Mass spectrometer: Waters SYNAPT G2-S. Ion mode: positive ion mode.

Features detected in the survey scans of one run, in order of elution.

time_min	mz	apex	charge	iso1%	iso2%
1.44	289.109	2.3e3	-	-	-
1.44	745.537	1.8e3	-	-	-
1.44	1089.566	1.5e3	-	-	-
1.45	1101.722	2.4e3	-	-	-
1.45	960.148	2.1e3	-	-	-
1.45	765.508	2.0e3	-	-	-
1.45	853.664	2.0e3	-	-	-
1.45	837.565	1.9e3	-	-	-
1.45	781.388	1.8e3	-	-	-
1.47	633.432	2.3e3	-	-	-
1.47	758.567	1.9e3	-	-	-
1.49	677.461	2.3e3	-	-	-
1.49	579.351	2.2e3	-	-	-
1.51	292.996	6.0e3	-	-	-
1.51	1013.665	5.1e3	1	69	34
1.51	701.404	2.4e3	-	-	-
1.51	1081.254	2.3e3	1	70	-
1.51	1076.303	1.8e3	-	-	-
1.51	499.103	1.7e3	-	-	-
1.51	706.509	1.6e3	-	-	-
1.51	1078.220	1.4e3	-	-	-
1.52	367.099	6.7e3	-	-	-
1.52	125.071	6.5e3	-	-	-
1.52	327.077	4.2e3	-	-	-
1.52	999.684	3.7e3	-	-	-
1.52	985.702	3.0e3	-	-	-
1.52	957.674	2.9e3	-	-	-
1.52	793.539	2.6e3	-	-	-
1.52	577.367	2.4e3	-	-	-
1.52	637.465	2.2e3	-	-	-
1.52	485.300	2.1e3	-	-	-
1.52	319.041	2.1e3	-	-	-
1.52	759.558	2.0e3	-	-	-
1.52	618.148	1.9e3	-	-	-
1.52	773.591	1.7e3	-	-	-
1.52	590.418	1.6e3	-	-	-
1.54	312.361	5.0e3	-	-	-
1.54	570.593	3.8e3	1	45	-
1.54	341.016	3.7e3	-	-	-
1.54	761.579	3.5e3	-	-	-
1.54	402.407	3.5e3	-	-	-
1.54	519.135	3.2e3	-	-	-
1.54	789.242	3.2e3	-	-	-
1.54	377.103	3.0e3	-	-	-
1.54	600.471	2.8e3	-	-	-
1.54	846.712	2.7e3	-	-	-
1.54	905.679	2.6e3	-	-	-
1.54	834.748	2.5e3	-	-	-
1.54	763.544	2.4e3	-	-	-
1.54	654.598	2.3e3	2	96	-
1.54	149.023	1.9e3	-	-	-
1.54	550.488	1.9e3	-	-	-
1.54	638.569	1.9e3	-	-	-
1.54	408.361	1.7e3	-	-	-
1.54	300.128	1.6e3	-	-	-
1.54	372.241	1.6e3	-	-	-
1.56	282.117	6.5e3	-	-	-
1.56	173.042	5.9e3	-	-	-
1.56	150.076	5.1e3	-	-	-
1.56	343.295	4.9e3	-	-	-
1.56	212.237	4.8e3	-	-	-
1.56	435.088	4.5e3	-	-	-
1.56	822.747	4.2e3	1	40	-
1.56	349.109	3.8e3	-	-	-
1.56	121.040	3.4e3	-	-	-
1.56	321.251	3.4e3	-	-	-
1.56	1057.288	3.2e3	-	-	-
1.56	132.066	3.0e3	-	-	-
1.56	403.108	2.7e3	-	-	-
1.56	309.278	2.6e3	-	-	-
1.56	832.667	2.6e3	-	-	-
1.56	923.739	2.6e3	-	-	-
1.56	776.508	2.6e3	-	-	-
1.56	157.170	2.6e3	-	-	-
1.56	538.488	2.5e3	-	-	-
1.56	389.093	2.5e3	-	-	-
1.56	404.094	2.1e3	-	-	-
1.56	325.211	2.0e3	-	-	-
1.56	221.084	2.0e3	-	-	-
1.56	980.585	1.9e3	-	-	-
1.56	264.108	1.7e3	-	-	-
1.56	106.086	1.7e3	-	-	-
1.57	692.614	6.0e3	1	51	-
1.57	284.330	5.7e3	-	-	-
1.57	503.104	5.1e3	1	51	36
1.57	842.243	5.1e3	1	41	-
1.57	296.293	5.0e3	-	-	-
1.57	214.252	4.4e3	-	-	-
1.57	721.489	4.3e3	-	-	-
1.57	859.703	3.9e3	-	-	-
1.57	246.102	3.8e3	-	-	-
1.57	842.665	3.7e3	-	-	-
1.57	707.481	3.6e3	-	-	-
1.57	265.091	3.6e3	-	-	-
1.57	327.380	3.2e3	-	-	-
1.57	288.252	2.9e3	-	-	-
1.57	389.395	2.9e3	-	-	-
1.57	133.050	2.9e3	-	-	-
1.57	242.283	2.9e3	-	-	-
1.57	1128.308	2.9e3	-	-	-
1.57	943.695	2.5e3	-	-	-
1.57	332.581	2.5e3	-	-	-
1.57	324.325	2.4e3	-	-	-
1.57	824.761	2.4e3	-	-	-
1.57	433.073	2.2e3	-	-	-
1.57	760.457	2.1e3	-	-	-
1.57	575.499	2.1e3	-	-	-
1.57	665.428	2.0e3	-	-	-
1.57	419.115	1.9e3	-	-	-
1.57	327.200	1.8e3	-	-	-
1.57	270.242	1.7e3	-	-	-
1.57	1080.787	1.6e3	-	-	-
1.57	942.180	1.5e3	-	-	-
1.57	356.350	1.5e3	-	-	-
1.59	871.706	5.7e3	-	-	-
1.59	522.594	5.6e3	-	-	-
1.59	663.449	5.1e3	1	44	-
1.59	283.262	5.1e3	-	-	-
1.59	730.204	4.8e3	-	-	-
1.59	399.248	4.4e3	-	-	-
1.59	311.293	4.1e3	-	-	-
1.59	416.371	3.9e3	-	-	-
1.59	856.681	3.5e3	-	-	-
1.59	885.718	3.3e3	-	-	-
1.59	371.325	3.3e3	-	-	-
1.59	895.708	2.9e3	-	-	-
1.59	489.314	2.9e3	-	-	-
1.59	133.086	2.9e3	-	-	-
1.59	187.058	2.7e3	-	-	-
1.59	495.437	2.6e3	-	-	-
1.59	848.764	2.5e3	-	-	-
1.59	804.485	2.4e3	-	-	-
1.59	259.282	2.3e3	-	-	-
1.59	810.747	2.2e3	-	-	-
1.59	881.694	2.1e3	-	-	-
1.59	716.436	1.9e3	-	-	-
1.59	993.737	1.8e3	-	-	-
1.59	520.134	1.6e3	-	-	-
1.61	1059.276	6.7e3	-	-	-
1.61	1056.289	5.7e3	-	-	-
1.61	844.680	4.9e3	-	-	-
1.61	314.340	4.8e3	-	-	-
1.61	300.288	4.1e3	-	-	-
1.61	749.523	4.0e3	-	-	-
1.61	1174.340	3.9e3	-	-	-
1.61	178.129	3.4e3	-	-	-
1.61	346.309	3.2e3	-	-	-
1.61	787.601	2.8e3	-	-	-
1.61	814.629	2.7e3	-	-	-
1.61	777.555	2.7e3	-	-	-
1.61	745.538	2.7e3	-	-	-
1.61	839.643	2.7e3	-	-	-
1.61	332.526	2.6e3	-	-	-
1.61	306.241	2.5e3	-	-	-
1.61	533.340	2.4e3	-	-	-
1.61	341.396	2.4e3	-	-	-
1.61	948.712	2.4e3	-	-	-
1.61	659.475	2.3e3	-	-	-
1.61	411.370	2.2e3	-	-	-
1.61	312.252	2.1e3	-	-	-
1.61	678.467	1.9e3	-	-	-
1.61	412.185	1.7e3	-	-	-
1.63	815.645	6.6e3	1	75	-
1.63	421.129	5.4e3	-	-	-
1.63	164.128	5.3e3	-	-	-
1.63	241.256	4.9e3	-	-	-
1.63	324.252	4.5e3	-	-	-
1.63	429.086	4.0e3	-	-	-
1.63	305.155	4.0e3	-	-	-
1.63	1129.308	3.5e3	-	-	-
1.63	348.324	3.5e3	-	-	-
1.63	359.369	3.4e3	-	-	-
1.63	832.678	3.3e3	-	-	-
1.63	850.778	2.7e3	-	-	-
1.63	763.213	2.5e3	-	-	-
1.63	612.532	2.3e3	-	-	-
1.63	809.532	2.3e3	-	-	-
1.63	703.498	2.1e3	-	-	-
1.63	950.446	2.0e3	-	-	-
1.63	462.152	2.0e3	-	-	-
1.63	520.331	1.9e3	-	-	-
1.64	231.251	5.7e3	-	-	-
1.64	272.257	5.1e3	-	-	-
1.64	282.049	4.7e3	-	-	-
1.64	374.325	4.5e3	-	-	-
1.64	735.512	4.1e3	-	-	-
1.64	897.722	3.8e3	1	58	-
1.64	806.714	2.8e3	-	-	-
1.64	579.530	2.5e3	-	-	-
1.64	1077.222	2.4e3	-	-	-
1.64	906.841	2.0e3	-	-	-
1.64	932.855	1.9e3	-	-	-
1.64	848.510	1.9e3	-	-	-
1.64	878.808	1.5e3	-	-	-
1.66	753.214	5.9e3	-	-	-
1.66	817.663	5.6e3	-	-	-
1.66	1060.279	4.6e3	-	-	-
1.66	351.124	3.8e3	-	-	-
1.66	641.587	3.7e3	-	-	-
1.66	813.629	3.6e3	-	-	-
1.66	858.694	3.5e3	-	-	-
1.66	872.710	3.3e3	-	-	-
1.66	372.344	3.3e3	-	-	-
1.66	719.523	3.1e3	-	-	-
1.66	399.356	2.5e3	-	-	-
1.66	320.293	2.3e3	-	-	-
1.66	1058.289	2.2e3	-	-	-
1.66	775.604	2.1e3	-	-	-
1.66	366.292	2.1e3	-	-	-
1.66	371.225	1.9e3	-	-	-
1.68	855.677	5.2e3	-	-	-
1.68	695.632	3.8e3	-	-	-
1.68	693.457	3.0e3	-	-	-
1.68	400.371	2.9e3	-	-	-
1.68	415.034	2.8e3	-	-	-
1.68	307.226	2.7e3	-	-	-
1.68	269.285	2.5e3	-	-	-
1.68	924.206	2.1e3	-	-	-
1.68	262.757	2.1e3	-	-	-
1.68	155.975	1.9e3	-	-	-
1.68	737.360	1.6e3	-	-	-
1.69	869.692	6.5e3	1	56	-
1.69	557.091	5.7e3	1	47	41
1.69	443.230	4.6e3	-	-	-
1.69	827.647	4.3e3	1	70	-
1.69	516.538	3.9e3	-	-	-
1.69	830.664	3.7e3	-	-	-
1.69	217.104	3.2e3	-	-	-
1.69	458.272	3.1e3	-	-	-
1.69	188.103	3.0e3	-	-	-
1.69	460.477	2.8e3	-	-	-
1.69	904.684	2.7e3	-	-	-
1.69	899.738	2.7e3	-	-	-
1.69	610.573	2.6e3	-	-	-
1.69	132.102	2.6e3	-	-	-
1.69	621.397	2.3e3	-	-	-
1.69	702.414	2.1e3	-	-	-
1.69	313.273	2.1e3	-	-	-
1.69	463.266	1.9e3	-	-	-
1.69	904.826	1.8e3	-	-	-
1.72	845.689	5.9e3	1	57	-
1.72	280.100	4.6e3	-	-	-
1.72	451.082	2.8e3	-	-	-
1.72	925.616	2.8e3	1	61	-
1.72	400.343	2.6e3	-	-	-
1.72	957.689	2.4e3	-	-	-
1.72	793.533	2.3e3	-	-	-
1.72	834.749	1.9e3	-	-	-
1.72	1078.217	1.9e3	-	-	-
1.72	1000.684	1.9e3	-	-	-
1.72	226.217	1.4e3	-	-	-
1.74	841.661	6.4e3	-	-	-
1.74	413.264	6.4e3	1	30	-
1.74	817.658	6.1e3	-	-	-
1.74	789.625	4.4e3	-	-	-
1.74	801.630	3.9e3	1	60	-
1.74	1004.199	3.5e3	1	52	-
1.74	445.289	3.0e3	-	-	-
1.74	691.490	3.0e3	-	-	-
1.74	579.350	2.4e3	-	-	-
1.74	401.263	2.3e3	-	-	-
1.74	664.445	2.1e3	-	-	-
1.74	344.309	1.9e3	-	-	-
1.74	330.335	1.8e3	-	-	-
1.74	202.179	1.7e3	-	-	-
1.74	571.596	1.6e3	-	-	-
1.74	370.429	1.4e3	-	-	-
1.76	857.691	6.4e3	-	-	-
1.76	831.674	6.4e3	-	-	-
1.76	1001.200	4.5e3	1	92	-
1.76	867.678	3.4e3	-	-	-
1.76	883.706	3.4e3	-	-	-
1.76	722.492	3.3e3	-	-	-
1.76	787.609	3.1e3	-	-	-
1.76	679.447	2.5e3	-	-	-
1.76	589.404	2.2e3	-	-	-
1.76	765.499	1.9e3	-	-	-
1.76	1089.568	1.9e3	-	-	-
1.77	803.644	4.6e3	-	-	-
1.77	1146.354	4.1e3	-	-	-
1.77	485.299	2.8e3	-	-	-
1.77	452.605	2.5e3	-	-	-
1.77	680.397	2.4e3	-	-	-
1.77	430.241	2.4e3	-	-	-
1.77	731.524	2.3e3	-	-	-
1.77	327.200	1.8e3	-	-	-
1.77	246.783	1.8e3	-	-	-
1.77	298.345	1.7e3	-	-	-
1.77	956.152	1.5e3	-	-	-
1.77	958.151	1.4e3	-	-	-
1.79	180.123	4.6e3	-	-	-
1.79	261.130	3.3e3	-	-	-
1.79	454.602	2.9e3	-	-	-
1.79	318.718	2.6e3	-	-	-
1.79	1076.220	2.4e3	-	-	-
1.79	269.302	2.3e3	-	-	-
1.79	534.346	1.5e3	-	-	-
1.79	659.467	1.5e3	-	-	-
1.81	454.101	2.2e3	-	-	-
1.81	629.310	2.2e3	-	-	-
1.81	985.705	1.9e3	-	-	-
1.81	944.173	1.8e3	-	-	-
1.83	818.659	2.8e3	-	-	-
1.83	664.454	2.3e3	-	-	-
1.83	405.222	2.0e3	-	-	-
1.83	567.325	1.9e3	-	-	-
1.83	736.522	1.8e3	-	-	-
1.83	633.431	1.6e3	-	-	-
1.83	708.482	1.6e3	-	-	-
1.83	545.378	1.5e3	-	-	-
1.84	923.418	4.1e3	-	-	-
1.84	164.128	3.2e3	-	-	-
1.84	709.124	3.1e3	-	-	-
1.84	1075.219	2.9e3	-	-	-
1.84	1076.247	2.3e3	-	-	-
1.84	118.086	2.0e3	-	-	-
1.84	781.385	1.9e3	-	-	-
1.86	441.295	6.2e3	-	-	-
1.86	1003.199	4.7e3	-	-	-
1.86	705.499	4.1e3	-	-	-
1.86	750.521	3.0e3	-	-	-
1.86	701.406	2.6e3	-	-	-
1.86	577.366	2.6e3	-	-	-
1.86	241.235	2.4e3	-	-	-
1.86	869.437	2.4e3	-	-	-
1.86	703.485	2.2e3	-	-	-
1.86	853.663	2.1e3	-	-	-
1.86	1001.518	2.0e3	-	-	-
1.86	634.440	1.6e3	-	-	-
1.86	328.320	1.5e3	-	-	-
1.88	306.305	5.4e3	-	-	-
1.88	409.181	5.2e3	-	-	-
1.88	804.649	2.4e3	-	-	-
1.88	332.459	2.3e3	-	-	-
1.88	611.351	2.2e3	-	-	-
1.88	873.714	2.2e3	-	-	-
1.88	913.465	2.2e3	-	-	-
1.88	695.425	2.1e3	-	-	-
1.88	655.376	2.1e3	-	-	-
1.88	969.643	2.0e3	-	-	-
1.88	542.562	1.9e3	-	-	-
1.88	333.251	1.6e3	-	-	-
1.88	661.464	1.5e3	-	-	-
1.88	318.277	1.5e3	-	-	-
1.88	219.181	1.4e3	-	-	-
1.89	453.207	4.7e3	-	-	-
1.89	423.197	2.4e3	-	-	-
1.89	233.071	2.4e3	-	-	-
1.89	747.544	2.2e3	-	-	-
1.89	393.296	2.2e3	-	-	-
1.89	885.716	2.1e3	-	-	-
1.89	469.334	2.0e3	-	-	-
1.91	254.122	5.7e3	-	-	-
1.91	250.190	4.0e3	-	-	-
1.91	783.143	2.9e3	-	-	-
1.91	724.217	2.8e3	-	-	-
1.91	499.103	2.6e3	-	-	-
1.91	585.283	2.5e3	-	-	-
1.91	665.415	2.3e3	-	-	-
1.91	957.490	2.3e3	-	-	-
1.91	218.109	2.2e3	-	-	-
1.91	1081.255	2.1e3	-	-	-
1.91	437.203	2.1e3	-	-	-
1.91	735.137	1.9e3	-	-	-
1.91	814.631	1.9e3	-	-	-
1.91	943.690	1.8e3	-	-	-
1.91	442.301	1.8e3	-	-	-
1.91	743.431	1.8e3	-	-	-
1.91	1150.238	1.7e3	-	-	-
1.91	898.731	1.6e3	-	-	-
1.91	357.237	1.6e3	-	-	-
1.93	753.224	4.3e3	-	-	-
1.93	637.382	2.3e3	-	-	-
1.93	521.306	2.2e3	-	-	-
1.93	379.170	2.1e3	-	-	-
1.93	759.564	2.0e3	-	-	-
1.95	346.345	1.8e3	-	-	-
1.96	365.155	6.2e3	-	-	-
1.96	1101.721	2.5e3	-	-	-
1.96	837.564	2.2e3	-	-	-
1.96	1045.541	2.1e3	-	-	-
1.96	276.105	1.5e3	-	-	-
1.96	547.468	1.5e3	-	-	-
1.98	204.140	5.0e3	-	-	-
1.98	621.389	1.8e3	-	-	-
1.98	1189.774	1.6e3	-	-	-
1.98	547.345	1.2e3	-	-	-
2.00	793.533	2.5e3	-	-	-
2.00	413.271	2.5e3	-	-	-
2.00	787.460	2.5e3	-	-	-
2.00	848.509	1.8e3	-	-	-
2.00	578.519	1.5e3	-	-	-
2.01	332.453	2.4e3	-	-	-
2.01	771.475	2.1e3	-	-	-
2.01	556.441	2.1e3	-	-	-
2.01	363.370	1.5e3	-	-	-
2.01	478.317	1.1e3	-	-	-
2.03	280.096	3.7e3	-	-	-
2.03	793.239	2.4e3	-	-	-
2.03	1043.944	2.2e3	-	-	-
